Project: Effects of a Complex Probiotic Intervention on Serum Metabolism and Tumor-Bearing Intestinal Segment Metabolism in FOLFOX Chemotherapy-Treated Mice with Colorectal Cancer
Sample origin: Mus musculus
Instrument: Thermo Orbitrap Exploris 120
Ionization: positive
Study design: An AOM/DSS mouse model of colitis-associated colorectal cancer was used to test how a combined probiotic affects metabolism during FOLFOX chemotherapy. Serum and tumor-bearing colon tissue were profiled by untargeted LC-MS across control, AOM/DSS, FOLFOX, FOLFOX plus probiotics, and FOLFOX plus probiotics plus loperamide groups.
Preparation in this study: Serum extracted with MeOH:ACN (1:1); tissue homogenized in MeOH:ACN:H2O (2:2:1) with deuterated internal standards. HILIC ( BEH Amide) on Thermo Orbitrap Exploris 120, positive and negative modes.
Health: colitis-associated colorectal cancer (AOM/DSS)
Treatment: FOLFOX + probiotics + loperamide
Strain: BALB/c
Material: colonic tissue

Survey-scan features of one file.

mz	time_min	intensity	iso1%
74.096	0.17	1.5e7	-
285.075	0.22	4.3e6	-
610.184	0.25	3.9e6	55
850.251	0.25	3.2e6	-
708.511	0.26	3.9e7	47
429.372	0.26	3.4e7	-
680.480	0.26	3.2e7	48
430.378	0.26	1.9e7	23
663.453	0.26	1.9e7	46
446.399	0.26	1.8e7	-
536.165	0.26	1.2e7	47
628.194	0.26	1.0e7	58
736.543	0.26	1.0e7	50
554.176	0.26	9.4e6	45
682.540	0.26	6.4e6	-
658.540	0.26	5.9e6	-
776.232	0.26	5.3e6	70
684.555	0.26	4.8e6	-
686.571	0.26	3.8e6	-
730.540	0.26	3.4e6	-
706.541	0.26	3.4e6	-
447.383	0.26	2.9e6	-
530.347	0.27	5.6e7	33
538.519	0.27	5.0e7	38
536.503	0.27	5.0e7	36
502.316	0.27	3.7e7	30
408.293	0.27	2.6e7	-
564.535	0.27	2.1e7	37
485.289	0.27	1.7e7	31
520.509	0.27	1.6e7	39
518.493	0.27	1.4e7	-
421.317	0.27	1.0e7	-
418.176	0.27	8.3e6	-
646.613	0.27	8.2e6	-
340.230	0.27	7.5e6	-
352.321	0.28	2.2e7	-
296.258	0.28	1.4e7	-
437.193	0.28	1.2e7	-
458.347	0.28	1.1e7	29
393.286	0.28	9.6e6	-
298.274	0.28	6.9e6	-
280.263	0.28	6.4e6	-
385.273	0.28	5.0e6	-
414.321	0.28	4.8e6	-
291.216	0.28	4.4e6	-
294.227	0.28	3.6e6	-
460.268	0.29	2.9e8	29
432.237	0.29	2.4e8	-
415.211	0.29	2.3e8	26
453.167	0.29	2.8e7	-
488.300	0.29	2.7e7	31
546.400	0.29	1.4e7	-
272.258	0.29	1.3e7	-
265.201	0.29	9.9e6	-
282.227	0.29	6.5e6	-
119.085	0.29	6.4e6	-
296.243	0.29	4.9e6	-
294.242	0.29	4.0e6	-
473.264	0.29	3.4e6	-
350.305	0.29	2.9e6	-
340.269	0.29	2.8e6	-
228.195	0.30	1.7e7	13
251.185	0.30	1.5e7	-
231.058	0.30	8.8e6	-
337.273	0.30	6.5e6	-
309.227	0.30	5.0e6	-
268.211	0.30	4.8e6	-
132.102	0.30	4.3e6	-
326.253	0.30	3.8e6	-
86.096	0.30	3.0e6	-
74.096	0.31	1.9e7	-
237.169	0.31	1.5e7	-
217.154	0.31	7.1e6	-
207.076	0.31	6.5e6	-
259.151	0.31	5.2e6	-
255.065	0.31	5.0e6	-
295.211	0.31	4.1e6	-
172.133	0.31	4.0e6	-
281.195	0.31	3.4e6	-
273.167	0.31	3.2e6	-
844.524	0.31	2.9e6	53
810.598	0.33	3.5e8	50
808.583	0.33	1.4e8	49
834.599	0.33	8.2e7	50
766.574	0.33	4.1e7	49
795.608	0.33	2.7e7	-
90.067	0.33	1.6e7	-
838.629	0.33	1.5e7	50
774.542	0.33	9.9e6	41
89.843	0.33	6.0e6	-
776.556	0.33	4.5e6	48
797.623	0.33	4.3e6	21
92.734	0.33	3.5e6	-
89.955	0.33	3.0e6	-
782.567	0.34	2.5e8	49
806.568	0.34	1.0e8	51
768.589	0.34	2.3e7	43
748.527	0.34	1.3e7	49
86.953	0.34	1.2e7	-
750.541	0.34	9.4e6	48
804.551	0.34	8.3e6	46
770.603	0.34	8.0e6	47
87.064	0.34	5.9e6	-
796.582	0.34	5.2e6	59
752.557	0.34	4.4e6	50
784.582	0.35	1.1e8	41
786.598	0.35	9.4e7	46
724.527	0.35	1.1e7	44
780.552	0.35	7.7e6	-
742.574	0.35	4.8e6	45
820.525	0.35	4.6e6	49
87.176	0.35	3.4e6	-
223.154	0.38	5.6e6	-
189.123	0.38	3.3e6	-
173.071	0.39	1.8e8	11
74.096	0.39	1.3e7	-
203.139	0.39	8.6e6	11
104.070	0.39	8.4e6	4
175.086	0.39	3.9e6	12
90.055	0.40	8.8e6	-
358.367	0.40	7.4e6	23
233.149	0.40	6.9e6	10
330.336	0.40	6.2e6	22
209.138	0.40	4.9e6	9
253.118	0.40	4.0e6	16
108.055	0.40	3.1e6	-
134.081	0.40	3.1e6	-
84.510	0.41	4.6e6	-
370.277	0.41	3.8e6	-
274.273	0.43	4.7e8	18
1031.835	0.43	5.7e6	57
1033.849	0.43	5.0e6	63
1055.834	0.43	4.0e6	63
1057.848	0.43	3.4e6	-
1059.865	0.43	2.9e6	60
463.214	0.44	2.1e7	31
746.605	0.44	9.6e6	46
318.300	0.44	6.1e6	18
768.552	0.44	4.8e6	-
764.521	0.44	3.0e6	45
758.568	0.45	1.7e8	46
760.583	0.45	1.4e8	43
195.122	0.45	1.9e7	8
756.553	0.45	1.0e7	50
84.286	0.45	8.0e6	-
479.209	0.45	5.8e6	21
217.104	0.45	4.9e6	10
175.107	0.45	4.8e6	7
84.397	0.45	3.7e6	-
772.583	0.45	2.9e6	44
123.055	0.46	1.7e8	6
734.568	0.46	3.3e7	44
732.553	0.46	2.8e7	46
74.096	0.46	1.4e7	-
151.096	0.46	4.4e6	-
744.552	0.46	3.3e6	45
746.567	0.46	3.2e6	44
279.097	0.47	8.6e6	15
363.082	0.47	6.5e6	19
239.149	0.47	4.7e6	11
730.537	0.47	4.6e6	48
120.065	0.47	3.7e6	-
300.201	0.48	3.8e6	14
283.175	0.48	3.1e6	13
161.092	0.49	1.1e7	8
191.102	0.49	4.0e6	8
493.225	0.50	1.8e7	32
300.289	0.50	1.3e7	20
282.279	0.50	6.6e6	19
706.537	0.50	5.6e6	40
227.175	0.50	4.0e6	14
477.230	0.51	2.8e7	33
344.227	0.51	5.8e6	14
74.096	0.53	1.6e7	-
388.254	0.53	5.2e6	18
108.055	0.53	3.9e6	6
187.107	0.54	3.4e6	-
191.081	0.54	3.1e6	-
111.055	0.55	7.4e6	7
244.263	0.55	6.3e6	17
432.280	0.55	4.7e6	18
147.076	0.56	1.3e7	5
177.087	0.56	5.6e6	-
479.208	0.56	3.6e6	33
476.306	0.56	3.6e6	19
790.574	0.57	3.1e7	50
792.589	0.57	3.0e7	46
818.604	0.57	2.8e7	49
858.599	0.57	1.3e7	49
854.568	0.57	1.2e7	53
816.589	0.57	9.9e6	52
860.613	0.57	7.8e6	39
856.582	0.57	6.4e6	50
886.631	0.57	6.1e6	60
862.630	0.57	5.1e6	47
864.645	0.57	4.3e6	61
92.734	0.57	3.3e6	-
89.843	0.57	3.1e6	-
834.599	0.58	1.0e8	53
794.604	0.58	7.1e7	49
